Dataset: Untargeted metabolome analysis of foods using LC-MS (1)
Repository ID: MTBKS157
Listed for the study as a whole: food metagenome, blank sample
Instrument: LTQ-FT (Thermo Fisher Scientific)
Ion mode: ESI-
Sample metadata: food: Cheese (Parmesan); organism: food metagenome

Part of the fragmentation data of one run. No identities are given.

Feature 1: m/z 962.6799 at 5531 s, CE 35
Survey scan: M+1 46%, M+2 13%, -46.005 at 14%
944.8347: 100.0; 760.9211: 80.8; 863.5706: 74.1; 909.4738: 62.7; 752.7681: 57.6; 725.2487: 54.8; 426.8708: 54.6; 774.6603: 46.9
826.4572: 44.9; 945.6167: 31.5

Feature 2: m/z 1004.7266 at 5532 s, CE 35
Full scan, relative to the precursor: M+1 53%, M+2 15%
743.6890: 100.0; 958.4373: 68.4; 968.5022: 41.4; 653.0427: 31.4; 824.2703: 29.1; 806.6304: 14.7; 531.2217: 9.1; 970.8743: 8.3
583.4389: 7.4; 801.6615: 7.4

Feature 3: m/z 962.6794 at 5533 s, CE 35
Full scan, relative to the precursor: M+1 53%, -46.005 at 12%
707.4791: 100.0; 783.9601: 82.0; 356.3046: 79.5; 811.4265: 77.1; 683.0129: 68.4; 902.5156: 46.1; 723.3430: 41.0; 916.5090: 35.9
458.4294: 35.9; 673.2718: 35.9

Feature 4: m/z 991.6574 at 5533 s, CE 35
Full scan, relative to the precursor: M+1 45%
945.2825: 100.0; 464.4180: 14.6; 858.8364: 7.7; 661.5885: 4.7

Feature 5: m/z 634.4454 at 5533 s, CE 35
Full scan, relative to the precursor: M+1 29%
199.1208: 100.0; 452.2899: 26.1; 616.0518: 6.1; 227.2735: 5.4; 588.3298: 5.3

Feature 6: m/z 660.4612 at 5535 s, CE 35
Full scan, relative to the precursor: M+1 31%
281.2601: 100.0; 199.1807: 49.3; 253.2931: 38.6; 478.3270: 23.1; 227.2119: 13.0; 424.2839: 7.9; 460.4699: 6.2; 642.2624: 4.1

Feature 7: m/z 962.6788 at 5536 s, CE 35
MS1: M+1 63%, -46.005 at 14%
926.3570: 100.0; 902.6313: 59.4; 636.5498: 54.3; 872.6233: 34.5; 424.3333: 31.1; 350.4024: 26.9; 688.3057: 24.8; 908.8620: 20.3
800.9026: 15.6; 622.2119: 15.4

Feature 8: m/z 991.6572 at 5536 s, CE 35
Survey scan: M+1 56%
945.4701: 100.0; 689.4479: 39.6; 354.0669: 19.6; 423.7681: 11.9; 935.9410: 11.2; 378.9695: 10.1; 871.7311: 9.5; 761.8281: 9.2
622.5016: 7.5; 747.1667: 7.1

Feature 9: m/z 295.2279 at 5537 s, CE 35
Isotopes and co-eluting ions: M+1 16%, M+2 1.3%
277.2562: 100.0; 223.2536: 27.2; 235.2000: 17.1; 179.1364: 13.7; 233.2699: 9.8; 114.9976: 8.7; 253.2701: 6.3

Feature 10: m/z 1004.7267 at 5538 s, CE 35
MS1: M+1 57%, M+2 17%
968.3398: 100.0; 915.4376: 29.1; 871.4862: 25.2; 455.2417: 18.7; 813.5507: 14.0; 913.8236: 6.0

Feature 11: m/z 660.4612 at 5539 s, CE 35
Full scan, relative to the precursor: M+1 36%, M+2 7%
199.1499: 100.0; 253.2998: 72.8; 478.4282: 45.7; 227.2542: 35.7; 424.4444: 9.1; 460.5395: 6.8; 396.2262: 6.2; 606.3181: 5.3

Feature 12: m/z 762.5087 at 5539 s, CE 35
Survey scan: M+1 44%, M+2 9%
303.3726: 100.0; 279.3467: 94.2; 476.4133: 27.0; 329.3575: 21.2; 253.2346: 11.7; 259.2892: 11.2; 500.2447: 8.5

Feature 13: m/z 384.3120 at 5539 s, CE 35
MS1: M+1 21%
130.0793: 100.0; 340.3411: 22.8; 322.3050: 10.1; 366.3711: 6.5; 365.4146: 4.3

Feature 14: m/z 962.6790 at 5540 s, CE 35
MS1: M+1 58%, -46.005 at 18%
926.2420: 100.0; 944.3447: 37.1; 872.5781: 23.1; 636.6125: 17.2; 896.3953: 15.6; 880.6362: 9.7; 355.2966: 9.1; 751.6062: 8.0
548.7153: 7.1; 780.1557: 6.4

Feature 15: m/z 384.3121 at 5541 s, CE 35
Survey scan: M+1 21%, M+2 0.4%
129.9537: 100.0; 322.3478: 6.9; 366.3800: 5.0

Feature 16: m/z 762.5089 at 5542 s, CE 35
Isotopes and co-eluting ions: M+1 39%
303.3645: 100.0; 476.3953: 28.4; 259.2925: 16.4; 329.3970: 15.6; 500.3564: 12.9; 744.5461: 4.1

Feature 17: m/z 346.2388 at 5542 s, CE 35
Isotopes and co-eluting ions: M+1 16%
164.0005: 100.0; 147.0145: 21.0; 210.2193: 8.7; 198.2447: 8.2

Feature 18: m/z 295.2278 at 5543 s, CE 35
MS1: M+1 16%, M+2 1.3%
277.2617: 100.0; 223.2827: 32.3; 235.2450: 11.7; 115.0354: 10.0; 179.0902: 9.6

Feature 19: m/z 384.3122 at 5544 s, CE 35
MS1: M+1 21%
130.1072: 100.0; 340.3151: 18.1; 366.3993: 8.0

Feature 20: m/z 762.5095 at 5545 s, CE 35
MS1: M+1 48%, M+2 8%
279.2977: 100.0; 303.3784: 97.8; 476.4399: 25.4; 259.3224: 8.7; 329.3931: 7.7; 500.2539: 6.1; 253.2128: 4.3

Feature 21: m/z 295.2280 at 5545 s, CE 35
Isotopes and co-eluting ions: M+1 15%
277.2252: 100.0; 251.2828: 45.2; 235.2202: 10.0; 114.9231: 7.7; 179.1246: 4.8

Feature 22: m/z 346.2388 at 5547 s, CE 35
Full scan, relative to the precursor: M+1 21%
164.0074: 100.0; 146.9564: 20.3; 198.1221: 10.0; 210.1407: 8.5

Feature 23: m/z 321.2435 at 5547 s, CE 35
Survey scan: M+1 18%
303.2819: 100.0; 259.3010: 29.1; 114.9468: 21.7; 205.1644: 7.8

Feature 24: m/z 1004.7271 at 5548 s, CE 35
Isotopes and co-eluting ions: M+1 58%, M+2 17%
969.6396: 100.0; 544.2017: 34.1; 933.0193: 28.6; 893.4406: 27.4; 636.3594: 25.1; 660.2699: 22.2; 986.0354: 17.3; 676.2189: 14.9
670.4488: 14.4; 789.4977: 13.2

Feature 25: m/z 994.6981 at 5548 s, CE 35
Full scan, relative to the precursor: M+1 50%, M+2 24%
958.5737: 100.0

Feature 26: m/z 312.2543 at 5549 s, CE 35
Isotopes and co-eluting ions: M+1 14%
130.0164: 100.0

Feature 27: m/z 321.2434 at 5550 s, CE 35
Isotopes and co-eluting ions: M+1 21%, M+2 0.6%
303.3011: 100.0; 114.9187: 25.2; 205.2509: 9.0; 301.2936: 4.3

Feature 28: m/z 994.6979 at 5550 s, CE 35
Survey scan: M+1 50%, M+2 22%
958.5901: 100.0

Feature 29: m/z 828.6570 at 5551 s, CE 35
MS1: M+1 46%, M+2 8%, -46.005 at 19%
782.4955: 100.0; 792.2070: 7.2; 778.3896: 4.2

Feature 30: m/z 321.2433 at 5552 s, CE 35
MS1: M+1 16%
303.3564: 100.0; 259.2672: 31.0; 114.9238: 25.6; 205.1534: 10.1
